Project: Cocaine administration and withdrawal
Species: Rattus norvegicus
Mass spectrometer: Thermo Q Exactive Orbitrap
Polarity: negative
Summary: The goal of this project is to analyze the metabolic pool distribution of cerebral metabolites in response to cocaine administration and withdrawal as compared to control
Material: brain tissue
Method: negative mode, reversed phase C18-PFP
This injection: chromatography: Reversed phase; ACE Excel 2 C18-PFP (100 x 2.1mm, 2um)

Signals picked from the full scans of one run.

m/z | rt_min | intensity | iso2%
974.1 | 6.24 | 1.0e4 | -
895.6 | 6.24 | 9.6e3 | -
818.2 | 6.24 | 9.4e3 | -
969.8 | 6.24 | 9.2e3 | -
987.6 | 6.24 | 9.0e3 | -
929.4 | 6.24 | 8.8e3 | -
958.7 | 6.24 | 7.5e3 | -
983.3 | 6.24 | 7.5e3 | -
954.0 | 6.24 | 7.3e3 | -
825.8 | 6.24 | 6.6e3 | -
692.2 | 6.24 | 6.4e3 | -
966.7 | 6.25 | 1.1e4 | -
979.2 | 6.25 | 1.1e4 | -
932.9 | 6.25 | 9.4e3 | -
862.2 | 6.25 | 8.7e3 | -
928.3 | 6.25 | 8.2e3 | -
750.6 | 6.25 | 8.1e3 | -
650.2 | 6.25 | 6.5e3 | -
823.0 | 6.25 | 5.8e3 | -
334.8 | 6.26 | 2.6e4 | -
286.9 | 6.26 | 1.2e4 | -
454.5 | 6.26 | 1.0e4 | -
992.1 | 6.26 | 8.6e3 | -
264.8 | 6.26 | 8.5e3 | -
985.2 | 6.26 | 7.8e3 | -
498.7 | 6.26 | 7.2e3 | -
987.0 | 6.26 | 6.5e3 | -
484.6 | 6.26 | 3.2e4 | -
356.7 | 6.26 | 2.8e4 | 10
440.6 | 6.26 | 2.3e4 | -
272.8 | 6.26 | 2.0e4 | -
370.7 | 6.26 | 1.5e4 | -
612.8 | 6.26 | 1.5e4 | -
189.0 | 6.26 | 1.5e4 | -
167.0 | 6.26 | 1.4e4 | -
824.8 | 6.26 | 1.3e4 | -
930.6 | 6.26 | 1.3e4 | -
101.0 | 6.26 | 1.2e4 | -
228.9 | 6.26 | 1.2e4 | -
590.6 | 6.26 | 1.1e4 | -
264.5 | 6.26 | 8.6e3 | -
908.6 | 6.26 | 8.2e3 | -
294.9 | 6.26 | 7.2e3 | -
206.8 | 6.26 | 7.0e3 | -
250.8 | 6.27 | 1.9e4 | -
506.9 | 6.27 | 1.6e4 | -
185.0 | 6.27 | 1.4e4 | -
378.8 | 6.27 | 1.2e4 | -
389.8 | 6.27 | 8.2e3 | -
440.0 | 6.27 | 8.1e3 | -
416.9 | 6.27 | 7.9e3 | -
145.0 | 6.27 | 7.6e3 | -
392.7 | 6.27 | 7.0e3 | -
312.6 | 6.27 | 6.3e3 | -
334.2 | 6.30 | 8.0e3 | -
436.9 | 6.30 | 7.3e3 | -
267.0 | 6.34 | 6.4e3 | -
350.7 | 6.35 | 5.8e3 | -
95.0 | 6.40 | 1.0e4 | -
727.4 | 6.46 | 7.7e3 | -
